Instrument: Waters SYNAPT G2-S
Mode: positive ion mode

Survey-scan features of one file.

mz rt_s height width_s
269.096 527 9.3e2 73
415.040 527 4.0e2 34
166.079 527 3.8e2 45
144.095 529 1.4e3 11
621.335 529 1.1e3 11
283.173 529 6.7e2 9
1056.342 529 6.4e2 51
520.340 529 5.7e2 32
631.825 529 5.0e2 13
685.221 532 1.9e3 125
195.115 532 9.7e2 67
349.182 532 4.0e2 37
125.100 532 4.0e2 84
281.047 534 7.8e2 134
135.037 534 7.3e2 41
611.198 534 6.8e2 50
752.256 534 4.6e2 54
460.484 534 4.2e2 84
620.833 536 5.3e2 19
711.227 536 3.7e2 49
194.111 538 5.6e3 79
480.314 538 1.2e3 13
311.195 538 5.0e2 24
1055.339 540 6.7e2 47
692.422 540 5.4e2 28
550.639 540 4.5e2 24
688.221 540 4.0e2 17
432.282 542 4.9e2 30
536.175 542 4.7e2 41
980.318 545 1.3e3 33
297.178 545 1.1e3 17
693.204 545 4.3e2 20
242.280 547 1.2e3 52
261.127 547 6.8e2 13
365.107 547 5.4e2 21
288.251 547 3.8e2 33
362.305 549 5.6e2 32
760.242 551 3.1e3 149
269.182 551 6.9e2 30
381.080 551 5.6e2 64
